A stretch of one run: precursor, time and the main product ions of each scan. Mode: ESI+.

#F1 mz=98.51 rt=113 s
mass=54.0340, height=4
mass=56.9650, height=100
mass=61.0075, height=34
mass=68.9935, height=3
mass=70.0126, height=52
mass=70.0650, height=3
mass=70.9803, height=8
mass=71.0490, height=18
mass=71.0604, height=8
mass=72.9371, height=39
mass=74.9375, height=3
mass=77.0201, height=3
mass=77.9990, height=14
mass=78.9990, height=18
mass=79.0180, height=16
mass=79.0541, height=17
mass=81.0449, height=4
mass=81.0698, height=65
mass=82.9963, height=3
mass=87.0039, height=10
mass=88.0042, height=19
mass=90.9477, height=9

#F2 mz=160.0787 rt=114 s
mass=72.9370, height=7
mass=74.0418, height=6
mass=75.0261, height=35
mass=84.9595, height=100
mass=92.0524, height=29
mass=97.9689, height=8
mass=98.9612, height=24
mass=99.9691, height=26
mass=101.0598, height=13
mass=113.9636, height=71
mass=114.9563, height=7
mass=114.9662, height=7
mass=115.9640, height=6
mass=117.0700, height=21
mass=117.9798, height=16
mass=118.0315, height=40
mass=119.9574, height=6
mass=125.9861, height=14
mass=131.0015, height=6
mass=133.0646, height=93
mass=136.0421, height=6
mass=141.9587, height=7

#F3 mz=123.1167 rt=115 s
mass=56.9650, height=65
mass=61.0075, height=70
mass=67.0542, height=8
mass=70.0125, height=100
mass=71.0103, height=4
mass=77.0384, height=5
mass=79.0178, height=28
mass=79.0541, height=35
mass=80.0403, height=4
mass=81.0699, height=37
mass=86.0256, height=8
mass=95.0491, height=47
mass=95.0853, height=6
mass=96.0446, height=5
mass=96.0519, height=4
mass=105.0335, height=4
mass=105.9538, height=5
mass=123.1166, height=25

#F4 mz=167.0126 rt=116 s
mass=56.9649, height=4
mass=59.0492, height=5
mass=73.0647, height=18
mass=84.9596, height=100
mass=89.0595, height=4
mass=93.0697, height=4
mass=101.9968, height=2
mass=103.9554, height=4
mass=105.0332, height=5
mass=105.9628, height=16
mass=107.0853, height=6
mass=108.9611, height=5
mass=111.0205, height=9
mass=120.0807, height=12
mass=124.9559, height=4
mass=125.9642, height=6
mass=125.9858, height=4
mass=126.9717, height=10
mass=142.9667, height=4
mass=149.0235, height=9
mass=149.0447, height=7
mass=149.9525, height=4

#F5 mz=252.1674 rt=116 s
mass=59.0490, height=5
mass=61.0396, height=8
mass=98.9837, height=7
mass=101.0595, height=13
mass=113.0258, height=6
mass=120.0567, height=100
mass=121.0601, height=11
mass=135.0019, height=7
mass=144.0074, height=8
mass=149.0230, height=59
mass=152.0468, height=7
mass=156.9967, height=14
mass=163.0749, height=24
mass=211.9165, height=10

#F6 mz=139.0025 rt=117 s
mass=56.9650, height=35
mass=57.9350, height=6
mass=68.9971, height=100
mass=69.0699, height=4
mass=81.0696, height=8
mass=83.0489, height=15
mass=84.9598, height=11
mass=93.0332, height=3
mass=93.0698, height=14
mass=94.0285, height=2
mass=95.0853, height=8
mass=97.0644, height=4
mass=98.9611, height=37
mass=98.9840, height=25
mass=111.0075, height=33
mass=111.0440, height=10
mass=112.0391, height=62
mass=113.9634, height=3
mass=116.9716, height=17
mass=121.1010, height=10
mass=122.0234, height=40
mass=126.9670, height=3

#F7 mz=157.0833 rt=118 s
mass=55.0545, height=4
mass=56.9651, height=25
mass=68.9972, height=44
mass=69.0699, height=23
mass=74.9375, height=19
mass=78.9970, height=13
mass=81.0698, height=5
mass=93.0700, height=10
mass=95.0855, height=9
mass=95.9735, height=4
mass=97.0647, height=9
mass=97.9537, height=4
mass=106.9918, height=13
mass=111.0078, height=40
mass=111.0807, height=8
mass=111.9681, height=18
mass=113.9637, height=4
mass=115.9640, height=100
mass=121.1014, height=9
mass=139.0025, height=68
mass=139.1118, height=14
mass=157.0836, height=72

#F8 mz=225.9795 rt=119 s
mass=97.0122, height=6
mass=98.9611, height=33
mass=99.9691, height=100
mass=105.0332, height=10
mass=109.1009, height=5
mass=113.9633, height=15
mass=114.9560, height=34
mass=115.9640, height=14
mass=117.9799, height=41
mass=127.9752, height=7
mass=139.9875, height=10
mass=143.9590, height=74
mass=151.0299, height=8
mass=161.9706, height=6
mass=167.0713, height=7
mass=205.0348, height=5

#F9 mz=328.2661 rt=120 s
mass=75.0259, height=66
mass=76.9267, height=2
mass=93.0364, height=4
mass=98.9840, height=100
mass=113.9637, height=29
mass=117.0729, height=3
mass=130.9792, height=5
mass=132.9581, height=6
mass=158.9740, height=6
mass=174.9681, height=5
mass=181.9892, height=26
mass=184.9540, height=4
mass=196.9239, height=3
mass=197.9842, height=13
mass=198.9313, height=3
mass=202.9637, height=4
mass=269.9452, height=4
mass=272.1493, height=3
mass=286.2210, height=7
mass=287.9574, height=5
mass=295.1607, height=3

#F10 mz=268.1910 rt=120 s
mass=57.0701, height=5
mass=98.9840, height=27
mass=163.0747, height=6
mass=177.0909, height=65
mass=195.1011, height=100
mass=196.1054, height=8
mass=261.0349, height=7

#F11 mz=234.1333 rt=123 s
mass=57.0699, height=2
mass=72.9368, height=2
mass=83.0491, height=3
mass=99.0439, height=2
mass=100.1120, height=7
mass=101.0596, height=6
mass=111.0439, height=23
mass=116.9633, height=2
mass=139.0016, height=2
mass=144.9949, height=2
mass=155.0701, height=38
mass=156.0725, height=2
mass=163.0047, height=4
mass=170.9139, height=3
mass=173.0806, height=54
mass=179.1060, height=2
mass=189.0206, height=13
mass=193.9301, height=16
mass=199.0965, height=10
mass=207.0313, height=9
mass=217.1066, height=100
mass=218.1111, height=8

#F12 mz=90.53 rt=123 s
mass=54.0549, height=2
mass=56.9650, height=100
mass=61.0074, height=8
mass=65.0387, height=16
mass=70.0124, height=10
mass=70.9804, height=4
mass=72.0444, height=2
mass=72.0807, height=13
mass=72.9371, height=23
mass=79.0177, height=3

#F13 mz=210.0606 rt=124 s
mass=59.0494, height=1
mass=68.9970, height=6
mass=95.0852, height=1
mass=105.0334, height=6
mass=111.0076, height=42
mass=129.0181, height=100
mass=130.0216, height=5
mass=139.0024, height=62
mass=140.0062, height=2
mass=147.0286, height=10
mass=149.0596, height=9
mass=157.0130, height=19
mass=175.0240, height=4

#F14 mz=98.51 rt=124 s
mass=56.9650, height=100
mass=57.0450, height=10
mass=61.0074, height=38
mass=68.9933, height=2
mass=70.0125, height=48
mass=70.0651, height=2
mass=70.9803, height=5
mass=71.0491, height=16
mass=71.0601, height=2
mass=71.9402, height=3
mass=72.9370, height=30
mass=74.9372, height=2
mass=77.9986, height=14
mass=78.9991, height=12
mass=79.0176, height=18
mass=79.0541, height=10
mass=81.0698, height=40
mass=82.9964, height=2
mass=86.0258, height=2
mass=87.0039, height=8
mass=88.0042, height=22
mass=90.9475, height=9

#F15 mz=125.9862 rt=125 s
mass=56.9649, height=7
mass=67.0540, height=8
mass=67.9347, height=23
mass=69.0696, height=6
mass=79.0540, height=20
mass=80.9925, height=10
mass=81.0335, height=15
mass=81.0697, height=68
mass=83.0487, height=6
mass=84.9374, height=6
mass=84.9594, height=100
mass=85.0646, height=7
mass=85.9451, height=20
mass=89.9394, height=19
mass=90.9033, height=9
mass=99.0800, height=6
mass=107.0853, height=9
mass=108.9610, height=18
mass=109.0284, height=10
mass=109.0646, height=20
mass=109.1011, height=24
mass=111.0207, height=6

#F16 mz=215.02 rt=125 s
mass=61.0053, height=6
mass=95.0853, height=7
mass=101.0596, height=10
mass=127.1116, height=14
mass=131.9296, height=46
mass=133.9295, height=63
mass=151.9233, height=7
mass=154.9668, height=22
mass=158.1088, height=7
mass=215.0161, height=100

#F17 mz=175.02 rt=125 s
mass=68.9970, height=33
mass=74.9308, height=6
mass=78.9969, height=34
mass=91.0542, height=5
mass=94.9653, height=26
mass=97.0646, height=6
mass=98.9611, height=6
mass=106.9917, height=51
mass=111.0076, height=59
mass=111.0442, height=8
mass=113.9633, height=5
mass=115.0752, height=8
mass=115.9571, height=9
mass=122.0121, height=6
mass=126.9558, height=19
mass=129.0178, height=35
mass=133.9291, height=100
mass=139.0024, height=74
mass=139.0756, height=6
mass=158.0029, height=50
mass=160.1119, height=6
mass=167.8103, height=5

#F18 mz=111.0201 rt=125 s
mass=55.0544, height=5
mass=56.9650, height=97
mass=61.0074, height=73
mass=68.9969, height=6
mass=69.0698, height=20
mass=70.0126, height=100
mass=70.9417, height=6
mass=72.9370, height=22
mass=77.0202, height=6
mass=77.9986, height=17
mass=78.9988, height=78
mass=79.0178, height=35
mass=79.9965, height=24
mass=83.9966, height=13
mass=87.0039, height=12
mass=88.0041, height=99
mass=89.0017, height=32
mass=93.0698, height=11
mass=95.0118, height=5
mass=97.9535, height=5
mass=98.9611, height=16
mass=100.9568, height=5

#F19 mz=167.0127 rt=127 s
mass=59.0494, height=5
mass=73.0648, height=11
mass=84.9375, height=2
mass=84.9596, height=100
mass=85.9451, height=2
mass=103.9556, height=3
mass=105.9628, height=13
mass=107.0853, height=4
mass=108.9614, height=5
mass=111.0203, height=6
mass=121.1010, height=4
mass=124.9563, height=5
mass=125.9641, height=3
mass=125.9860, height=6
mass=126.9717, height=5
mass=131.9300, height=4
mass=142.9667, height=5
mass=149.0233, height=7
mass=149.0448, height=6
mass=149.0959, height=3
mass=149.1327, height=2
mass=149.9529, height=3

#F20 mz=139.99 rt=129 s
mass=56.9649, height=21
mass=57.9349, height=6
mass=67.0543, height=11
mass=67.9348, height=18
mass=68.9970, height=16
mass=69.0697, height=10
mass=79.0542, height=5
mass=81.0698, height=23
mass=83.0489, height=20
mass=84.9594, height=18
mass=93.0697, height=19
mass=95.0855, height=38
mass=97.0648, height=11
mass=98.9612, height=100
mass=98.9839, height=5
mass=108.9613, height=29
mass=112.0391, height=62
mass=116.9721, height=41
mass=121.1010, height=7
mass=122.0237, height=42
mass=126.9714, height=27
mass=139.9873, height=16

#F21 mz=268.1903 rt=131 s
mass=58.9408, height=4
mass=77.9153, height=5
mass=98.9839, height=12
mass=113.9627, height=6
mass=142.0204, height=5
mass=149.9580, height=6
mass=177.0907, height=75
mass=180.1979, height=5
mass=195.1011, height=100

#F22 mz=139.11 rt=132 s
mass=56.9650, height=56
mass=57.9349, height=13
mass=68.9970, height=24
mass=69.0334, height=5
mass=69.0698, height=11
mass=81.0696, height=13
mass=83.0491, height=27
mass=84.9597, height=37
mass=93.0699, height=23
mass=95.0491, height=7
mass=95.0854, height=11
mass=97.0648, height=13
mass=98.9612, height=100
mass=98.9840, height=7
mass=111.0438, height=16
mass=112.0392, height=45
mass=113.9637, height=7
mass=116.9720, height=30
mass=121.0284, height=11
mass=121.1009, height=18
mass=122.0233, height=24
mass=139.1116, height=35

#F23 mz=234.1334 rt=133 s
mass=83.0488, height=4
mass=85.9082, height=2
mass=100.1117, height=4
mass=101.0589, height=3
mass=111.0441, height=27
mass=112.9116, height=3
mass=144.9950, height=3
mass=155.0700, height=34
mass=173.0810, height=58
mass=189.0207, height=14
mass=193.9294, height=4
mass=199.0956, height=6
mass=207.0308, height=5
mass=217.1072, height=100
mass=218.1109, height=4

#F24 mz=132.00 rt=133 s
mass=71.0489, height=3
mass=71.9402, height=2
mass=72.9370, height=100
mass=73.0647, height=12
mass=75.0260, height=20
mass=78.9988, height=22
mass=79.9965, height=12
mass=85.0645, height=2
mass=86.0596, height=2
mass=87.0440, height=11
mass=88.0041, height=26
mass=89.0019, height=13
mass=90.9029, height=2
mass=90.9474, height=9
mass=91.0538, height=2
mass=97.0090, height=2
mass=98.9610, height=2
mass=105.0698, height=6
mass=113.9635, height=74
mass=115.9639, height=59
mass=117.9592, height=28
mass=127.9787, height=2

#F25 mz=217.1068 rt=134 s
mass=55.0543, height=4
mass=69.0699, height=12
mass=83.0490, height=22
mass=85.0645, height=4
mass=89.0593, height=4
mass=96.9608, height=4
mass=101.0596, height=9
mass=111.0439, height=51
mass=111.1165, height=7
mass=127.0749, height=2
mass=128.9504, height=2
mass=129.0541, height=4
mass=131.0016, height=2
mass=133.9281, height=2
mass=135.9258, height=8
mass=155.0701, height=100
mass=156.0730, height=5
mass=171.9798, height=1
mass=173.0807, height=72
mass=174.0840, height=2
mass=199.0964, height=6
mass=217.1065, height=56

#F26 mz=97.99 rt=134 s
mass=56.9650, height=96
mass=58.0652, height=5
mass=61.9489, height=4
mass=62.9847, height=4
mass=68.9934, height=13
mass=70.0654, height=6
mass=71.0492, height=39
mass=71.9400, height=7
mass=72.9371, height=100
mass=77.9986, height=58
mass=78.9969, height=7
mass=79.0540, height=24
mass=81.0699, height=53
mass=82.9965, height=10
mass=87.0040, height=47
mass=90.9475, height=29

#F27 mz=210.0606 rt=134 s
mass=59.0491, height=3
mass=68.9972, height=3
mass=81.0694, height=3
mass=84.9597, height=4
mass=87.0441, height=5
mass=89.0593, height=3
mass=95.0491, height=2
mass=105.0333, height=24
mass=111.0074, height=45
mass=129.0181, height=100
mass=130.0212, height=4
mass=133.0285, height=6
mass=137.0500, height=3
mass=139.0023, height=67
mass=147.0291, height=13
mass=149.0594, height=54
mass=157.0129, height=21
mass=165.0545, height=5
mass=169.0487, height=3
mass=169.9895, height=5
mass=175.0243, height=6
mass=193.0487, height=5

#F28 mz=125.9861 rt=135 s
mass=56.9649, height=6
mass=67.0541, height=7
mass=67.9348, height=20
mass=69.0335, height=5
mass=78.9970, height=5
mass=79.0541, height=25
mass=80.9925, height=7
mass=81.0697, height=62
mass=83.0490, height=12
mass=84.9374, height=12
mass=84.9595, height=100
mass=85.0646, height=5
mass=85.9453, height=16
mass=89.9397, height=18
mass=90.9030, height=7
mass=99.0030, height=6
mass=107.0854, height=6
mass=108.9615, height=6
mass=109.0284, height=7
mass=109.0648, height=19
mass=109.1009, height=21
mass=111.0203, height=5

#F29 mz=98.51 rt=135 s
mass=56.9650, height=100
mass=57.0336, height=2
mass=60.9864, height=2
mass=61.0074, height=31
mass=70.0125, height=45
mass=70.9800, height=2
mass=71.0490, height=19
mass=71.0602, height=3
mass=72.9370, height=27
mass=77.9987, height=18
mass=78.9985, height=11
mass=79.0177, height=16
mass=79.0540, height=15
mass=79.8952, height=1
mass=81.0697, height=46
mass=82.9965, height=2
mass=85.0992, height=2
mass=87.0039, height=4
mass=88.0040, height=10
mass=90.9475, height=10

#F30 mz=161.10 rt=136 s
mass=56.9423, height=7
mass=72.9370, height=9
mass=75.0260, height=23
mass=84.9595, height=100
mass=92.0525, height=15
mass=97.9686, height=17
mass=98.9612, height=19
mass=99.9690, height=36
mass=101.0595, height=9
mass=113.9635, height=50
mass=114.9559, height=9
mass=114.9657, height=14
mass=115.9637, height=8
mass=116.9719, height=4
mass=117.0698, height=7
mass=117.9794, height=20
mass=118.0317, height=26
mass=119.9574, height=3
mass=125.9858, height=12
mass=133.0646, height=55
mass=134.0685, height=3
mass=141.9582, height=4

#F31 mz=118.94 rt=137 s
mass=51.0675, height=2
mass=56.9423, height=2
mass=56.9648, height=4
mass=58.0652, height=5
mass=59.0729, height=2
mass=60.9865, height=3
mass=61.0073, height=2
mass=70.0124, height=4
mass=72.9370, height=3
mass=73.0281, height=2
mass=75.0257, height=10
mass=76.0251, height=3
mass=77.0053, height=2
mass=77.0225, height=3
mass=78.9982, height=11
mass=86.8984, height=2
mass=88.0040, height=5
mass=91.0541, height=100
mass=92.0572, height=3
mass=102.0127, height=11
mass=102.9294, height=2
mass=115.9636, height=20

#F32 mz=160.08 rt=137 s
mass=55.9345, height=2
mass=56.9425, height=8
mass=72.9371, height=14
mass=74.0418, height=2
mass=75.0260, height=11
mass=90.9477, height=2
mass=92.0526, height=8
mass=96.9607, height=2
mass=97.9687, height=25
mass=100.0754, height=2
mass=113.9636, height=100
mass=114.9654, height=2
mass=117.0700, height=2
mass=117.9594, height=2
mass=118.0317, height=15
mass=127.9792, height=6
mass=128.9504, height=2
mass=131.9741, height=2
mass=133.0647, height=10
mass=136.0425, height=3
mass=141.9585, height=13

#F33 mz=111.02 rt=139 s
mass=55.0544, height=4
mass=56.9650, height=89
mass=61.0074, height=77
mass=69.0698, height=23
mass=70.0125, height=86
mass=70.9418, height=4
mass=72.9370, height=13
mass=74.9371, height=5
mass=77.9985, height=15
mass=78.9988, height=77
mass=79.0177, height=30
mass=79.9964, height=24
mass=83.9966, height=13
mass=87.0038, height=12
mass=88.0041, height=100
mass=89.0018, height=35
mass=91.0539, height=5
mass=93.0697, height=11
mass=97.0093, height=14
mass=97.9532, height=10
mass=98.9612, height=24
mass=100.9565, height=9

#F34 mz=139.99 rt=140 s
mass=56.9650, height=30
mass=57.9349, height=14
mass=67.0541, height=8
mass=67.9347, height=12
mass=69.0333, height=4
mass=69.0696, height=5
mass=81.0698, height=17
mass=83.0490, height=20
mass=84.9596, height=13
mass=85.9452, height=4
mass=93.0698, height=19
mass=95.0490, height=7
mass=95.0853, height=44
mass=97.0647, height=27
mass=98.9612, height=100
mass=108.9613, height=27
mass=112.0391, height=40
mass=116.9720, height=32
mass=121.1012, height=5
mass=122.0238, height=26
mass=126.9730, height=28
mass=139.9881, height=13

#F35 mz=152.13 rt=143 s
mass=55.0544, height=1
mass=59.0492, height=4
mass=65.0386, height=3
mass=70.9416, height=3
mass=73.0648, height=100
mass=74.0679, height=2
mass=81.0697, height=2
mass=89.0596, height=55
mass=93.0333, height=3
mass=93.0698, height=6
mass=95.0489, height=2
mass=97.0648, height=2
mass=106.9918, height=2
mass=107.0854, height=9
mass=109.0647, height=3
mass=109.1012, height=3
mass=111.0439, height=4
mass=111.0801, height=2
mass=111.9683, height=6
mass=117.0909, height=18
mass=125.0598, height=8
mass=135.1015, height=37

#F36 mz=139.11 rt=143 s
mass=56.9650, height=70
mass=57.9348, height=14
mass=65.0385, height=5
mass=68.9970, height=12
mass=69.0698, height=11
mass=79.0538, height=5
mass=81.0697, height=12
mass=83.0491, height=31
mass=84.9596, height=39
mass=93.0698, height=24
mass=95.0854, height=14
mass=97.0645, height=7
mass=98.9613, height=100
mass=98.9841, height=7
mass=111.0440, height=19
mass=112.0391, height=40
mass=116.9721, height=34
mass=121.0280, height=13
mass=121.1011, height=15
mass=122.0239, height=21
mass=126.9676, height=7
mass=139.1112, height=36

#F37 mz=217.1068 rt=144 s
mass=55.0544, height=5
mass=69.0699, height=9
mass=72.9369, height=2
mass=83.0490, height=21
mass=85.0645, height=2
mass=89.0594, height=5
mass=96.9606, height=2
mass=101.0596, height=9
mass=111.0439, height=41
mass=111.1167, height=5
mass=127.0752, height=4
mass=128.9503, height=4
mass=129.0545, height=2
mass=129.9583, height=2
mass=131.0014, height=2
mass=155.0701, height=100
mass=156.0732, height=4
mass=173.0807, height=84
mass=174.0845, height=2
mass=176.9843, height=2
mass=199.0965, height=8
mass=217.1066, height=58

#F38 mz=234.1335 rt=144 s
mass=72.9371, height=2
mass=83.0491, height=7
mass=99.9605, height=2
mass=100.1119, height=6
mass=101.0595, height=5
mass=111.0438, height=19
mass=117.9709, height=2
mass=143.9507, height=2
mass=144.9944, height=3
mass=155.0699, height=36
mass=163.0053, height=3
mass=164.9847, height=2
mass=173.0807, height=54
mass=174.0835, height=2
mass=175.9767, height=3
mass=189.0210, height=14
mass=193.9304, height=3
mass=193.9953, height=2
mass=199.0966, height=6
mass=207.0317, height=7
mass=217.1067, height=100
mass=218.1111, height=6

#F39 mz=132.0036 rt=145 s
mass=57.9350, height=1
mass=72.9370, height=100
mass=73.0647, height=14
mass=73.9374, height=2
mass=75.0261, height=19
mass=78.9990, height=18
mass=79.9964, height=6
mass=83.9965, height=2
mass=86.0601, height=2
mass=87.0442, height=10
mass=88.0040, height=20
mass=89.0018, height=15
mass=90.9475, height=9
mass=91.0541, height=3
mass=95.0119, height=2
mass=98.9611, height=6
mass=101.0116, height=2
mass=105.0697, height=6
mass=113.9636, height=67
mass=115.9640, height=45
mass=117.9594, height=21
mass=127.9790, height=3

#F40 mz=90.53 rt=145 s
mass=56.9650, height=100
mass=61.0074, height=9
mass=65.0385, height=13
mass=70.0125, height=14
mass=70.9802, height=4
mass=72.0442, height=3
mass=72.0808, height=18
mass=72.9370, height=24

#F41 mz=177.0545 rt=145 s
mass=55.9346, height=7
mass=70.9577, height=4
mass=72.9371, height=3
mass=78.9968, height=2
mass=88.9681, height=2
mass=89.9398, height=5
mass=96.9608, height=25
mass=97.0648, height=3
mass=107.9504, height=6
mass=113.9635, height=8
mass=114.9714, height=9
mass=117.9346, height=13
mass=118.0314, height=2
mass=128.9505, height=28
mass=130.9661, height=6
mass=135.9451, height=10
mass=141.9585, height=3
mass=149.0231, height=100
mass=150.0264, height=5
mass=158.9611, height=4
mass=159.0801, height=2
mass=159.9454, height=5

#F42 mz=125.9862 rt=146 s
mass=56.9650, height=7
mass=67.0542, height=7
mass=67.9350, height=23
mass=71.0493, height=4
mass=71.9292, height=5
mass=78.9971, height=7
mass=79.0541, height=18
mass=80.9926, height=12
mass=81.0335, height=22
mass=81.0699, height=58
mass=83.0490, height=12
mass=84.9379, height=5
mass=84.9597, height=100
mass=85.0648, height=6
mass=85.9452, height=21
mass=89.9400, height=37
mass=99.0031, height=13
mass=107.0855, height=12
mass=108.9616, height=13
mass=109.0286, height=24
mass=109.0647, height=14
mass=109.1012, height=19

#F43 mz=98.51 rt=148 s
mass=56.9650, height=100
mass=60.9865, height=2
mass=61.0074, height=29
mass=64.0631, height=2
mass=68.9933, height=2
mass=70.0125, height=47
mass=70.9803, height=8
mass=71.0491, height=18
mass=72.9370, height=27
mass=74.9375, height=2
mass=77.0203, height=2
mass=77.9987, height=15
mass=78.9990, height=12
mass=79.0177, height=20
mass=79.0540, height=16
mass=80.9926, height=3
mass=81.0698, height=50
mass=86.0257, height=2
mass=87.0038, height=7
mass=88.0041, height=18
mass=90.9476, height=10
mass=97.0093, height=2

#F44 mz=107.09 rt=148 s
mass=56.9649, height=12
mass=62.8854, height=7
mass=64.0630, height=6
mass=71.9291, height=7
mass=72.9369, height=10
mass=77.0385, height=9
mass=79.0542, height=85
mass=89.9397, height=11
mass=91.0540, height=100
mass=105.0696, height=32

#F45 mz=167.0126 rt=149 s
mass=59.0493, height=4
mass=73.0647, height=13
mass=84.9595, height=100
mass=85.9451, height=3
mass=103.9554, height=3
mass=105.0335, height=4
mass=105.9629, height=15
mass=107.0851, height=4
mass=108.9612, height=4
mass=109.0645, height=2
mass=111.0205, height=5
mass=121.1010, height=3
mass=124.9562, height=4
mass=125.9641, height=3
mass=125.9860, height=5
mass=126.9550, height=3
mass=126.9718, height=5
mass=131.9503, height=2
mass=142.9670, height=5
mass=149.0235, height=8
mass=149.0446, height=7
mass=149.9524, height=2

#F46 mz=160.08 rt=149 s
mass=55.9344, height=2
mass=56.9425, height=8
mass=72.9370, height=14
mass=74.0417, height=2
mass=75.0260, height=10
mass=90.9476, height=2
mass=92.0524, height=8
mass=96.9608, height=3
mass=97.9686, height=24
mass=101.0594, height=2
mass=101.9497, height=7
mass=113.9635, height=100
mass=114.9652, height=3
mass=117.0698, height=2
mass=117.9592, height=2
mass=118.0316, height=15
mass=127.9792, height=5
mass=128.9507, height=2
mass=131.9740, height=2
mass=133.0645, height=10
mass=136.0422, height=2
mass=141.9583, height=11

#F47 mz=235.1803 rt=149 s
mass=57.0701, height=2
mass=83.0488, height=2
mass=86.0963, height=100
mass=89.0594, height=3
mass=92.8581, height=2
mass=100.1117, height=2
mass=100.9681, height=2
mass=101.0596, height=4
mass=111.0440, height=11
mass=129.0543, height=2
mass=144.9951, height=3
mass=147.1694, height=2
mass=155.0704, height=17
mass=163.0051, height=4
mass=173.0805, height=20
mass=174.0839, height=3
mass=179.1061, height=3
mass=189.0204, height=13
mass=193.9304, height=4
mass=207.0319, height=4
mass=217.1068, height=41
mass=218.1097, height=13

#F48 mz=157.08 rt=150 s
mass=56.9651, height=17
mass=69.0699, height=22
mass=74.9375, height=21
mass=78.9969, height=19
mass=81.0697, height=15
mass=83.0490, height=4
mass=93.0697, height=16
mass=95.0853, height=6
mass=95.9734, height=9
mass=97.0648, height=16
mass=97.1009, height=5
mass=97.9531, height=3
mass=102.0914, height=4
mass=106.9919, height=23
mass=111.0805, height=9
mass=111.9681, height=30
mass=115.9640, height=100
mass=121.1011, height=12
mass=126.9552, height=4
mass=139.0751, height=10
mass=139.1117, height=13
mass=157.0835, height=81

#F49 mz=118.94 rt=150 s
mass=56.9422, height=8
mass=56.9649, height=3
mass=58.0653, height=3
mass=59.9302, height=2
mass=70.0123, height=3
mass=72.9369, height=11
mass=74.9524, height=2
mass=75.0259, height=10
mass=76.0256, height=3
mass=77.0050, height=2
mass=77.0227, height=4
mass=78.9979, height=2
mass=79.0540, height=2
mass=88.0040, height=4
mass=90.9475, height=3
mass=91.0541, height=100
mass=100.1117, height=3
mass=100.9565, height=4
mass=102.0129, height=7
mass=115.9638, height=8
mass=118.9428, height=4

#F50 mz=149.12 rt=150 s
mass=59.0493, height=56
mass=65.0385, height=4
mass=71.9291, height=4
mass=72.9368, height=5
mass=73.0647, height=100
mass=74.0678, height=5
mass=84.9594, height=5
mass=87.0438, height=5
mass=89.9398, height=16
mass=93.0333, height=5
mass=104.0086, height=15
mass=105.0330, height=10
mass=112.9557, height=5
mass=113.9402, height=4
mass=113.9632, height=5
mass=121.0282, height=39
mass=121.0389, height=5
mass=122.0191, height=11
mass=122.0314, height=4
mass=130.9663, height=25
mass=131.0493, height=4
mass=132.0034, height=40

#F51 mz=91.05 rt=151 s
mass=56.9650, height=100
mass=61.0074, height=4
mass=65.0386, height=22
mass=70.0126, height=4
mass=70.9805, height=4
mass=71.0291, height=3
mass=72.0807, height=6
mass=72.9371, height=22

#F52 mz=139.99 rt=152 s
mass=56.9650, height=23
mass=57.9349, height=10
mass=67.0542, height=6
mass=67.9348, height=14
mass=69.0698, height=4
mass=79.0541, height=5
mass=81.0698, height=17
mass=82.0139, height=4
mass=83.0488, height=17
mass=84.9595, height=14
mass=93.0698, height=13
mass=95.0492, height=4
mass=95.0854, height=34
mass=97.0644, height=11
mass=98.9612, height=100
mass=108.9613, height=28
mass=111.0437, height=5
mass=112.0391, height=27
mass=116.9717, height=36
mass=122.0235, height=14
mass=126.9723, height=32
mass=139.9875, height=16

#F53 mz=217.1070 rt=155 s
mass=55.0543, height=6
mass=69.0699, height=11
mass=83.0491, height=21
mass=83.0852, height=2
mass=89.0231, height=2
mass=89.0594, height=5
mass=96.9609, height=2
mass=101.0595, height=10
mass=111.0439, height=48
mass=111.1167, height=7
mass=127.0748, height=2
mass=128.9504, height=2
mass=129.0698, height=2
mass=129.9586, height=4
mass=155.0701, height=100
mass=156.0735, height=6
mass=157.9656, height=2
mass=158.9731, height=2
mass=173.0807, height=83
mass=174.0840, height=5
mass=199.0960, height=7
mass=217.1065, height=59

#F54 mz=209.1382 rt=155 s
mass=59.0493, height=27
mass=74.0679, height=3
mass=83.8673, height=3
mass=84.9596, height=100
mass=87.0438, height=4
mass=89.0593, height=3
mass=103.0751, height=5
mass=103.9904, height=4
mass=107.0848, height=3
mass=111.0072, height=8
mass=125.9863, height=15
mass=129.0179, height=28
mass=133.9652, height=4
mass=139.0030, height=26
mass=149.1323, height=4
mass=157.0134, height=4
mass=186.2277, height=5
mass=191.1461, height=4
mass=196.7774, height=4

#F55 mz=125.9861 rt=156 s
mass=56.9648, height=6
mass=60.9866, height=5
mass=67.0541, height=9
mass=67.9348, height=22
mass=78.9968, height=5
mass=79.0542, height=26
mass=80.9924, height=14
mass=81.0334, height=7
mass=81.0698, height=63
mass=83.0490, height=6
mass=84.9373, height=7
mass=84.9595, height=100
mass=85.9452, height=21
mass=89.9399, height=37
mass=99.0031, height=7
mass=107.0854, height=17
mass=107.9500, height=6
mass=108.9609, height=6
mass=109.0284, height=16
mass=109.0647, height=19
mass=109.1012, height=21
mass=111.0205, height=7

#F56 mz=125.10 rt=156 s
mass=55.0543, height=5
mass=56.9649, height=7
mass=61.0073, height=4
mass=66.9344, height=3
mass=69.0334, height=3
mass=69.0698, height=5
mass=71.9293, height=6
mass=78.9967, height=4
mass=79.0539, height=21
mass=79.9048, height=4
mass=81.0698, height=8
mass=83.0489, height=18
mass=84.9373, height=5
mass=84.9596, height=100
mass=89.9399, height=32
mass=97.0646, height=5
mass=105.1419, height=3
mass=107.0851, height=22
mass=107.9498, height=4
mass=108.9612, height=5
mass=111.0203, height=15
mass=125.0961, height=33

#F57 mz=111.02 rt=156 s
mass=55.0543, height=5
mass=56.9650, height=72
mass=61.0074, height=68
mass=69.0698, height=22
mass=70.0125, height=86
mass=70.9802, height=4
mass=72.9369, height=5
mass=77.9985, height=6
mass=78.9988, height=75
mass=79.0177, height=27
mass=79.9963, height=15
mass=83.9966, height=12
mass=86.0062, height=4
mass=87.0040, height=4
mass=88.0041, height=100
mass=89.0017, height=29
mass=91.0541, height=5
mass=93.0697, height=14
mass=95.0116, height=4
mass=97.9533, height=6
mass=98.9612, height=19
mass=100.9563, height=4

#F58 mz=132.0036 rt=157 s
mass=57.9347, height=2
mass=72.9370, height=100
mass=73.0649, height=14
mass=73.9372, height=2
mass=75.0259, height=24
mass=76.0256, height=2
mass=78.9988, height=23
mass=79.9966, height=17
mass=86.0598, height=2
mass=87.0440, height=12
mass=88.0041, height=34
mass=89.0018, height=12
mass=90.9476, height=7
mass=91.0539, height=2
mass=93.0360, height=2
mass=98.9611, height=3
mass=103.0535, height=2
mass=105.0696, height=8
mass=113.9635, height=76
mass=114.0546, height=2
mass=115.9638, height=56
mass=117.9594, height=26

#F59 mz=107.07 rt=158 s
mass=56.9649, height=27
mass=71.9291, height=10
mass=72.9370, height=7
mass=75.0095, height=6
mass=77.0385, height=6
mass=79.0542, height=100
mass=89.9399, height=7
mass=91.0542, height=60
mass=105.0699, height=33

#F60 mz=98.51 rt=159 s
mass=55.0543, height=2
mass=56.9650, height=100
mass=57.9350, height=1
mass=60.9865, height=3
mass=61.0074, height=40
mass=62.0599, height=1
mass=68.9933, height=2
mass=70.0125, height=36
mass=70.9803, height=3
mass=71.0491, height=16
mass=71.9401, height=1
mass=72.9371, height=24
mass=74.9376, height=2
mass=77.9987, height=11
mass=78.9985, height=7
mass=79.0178, height=16
mass=79.0542, height=11
mass=81.0697, height=47
mass=87.0038, height=7
mass=88.0041, height=19
mass=90.9476, height=9
mass=95.0120, height=2

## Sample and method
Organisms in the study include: Bacteria, Fungi
MS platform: Q Exactive Plus
Preparation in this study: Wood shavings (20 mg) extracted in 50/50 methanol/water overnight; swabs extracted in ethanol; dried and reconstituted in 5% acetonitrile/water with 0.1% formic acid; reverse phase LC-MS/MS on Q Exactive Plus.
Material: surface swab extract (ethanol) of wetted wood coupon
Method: reverse phase LC-MS/MS, Q Exactive Plus
Extract: ethanol swab extract
Dataset: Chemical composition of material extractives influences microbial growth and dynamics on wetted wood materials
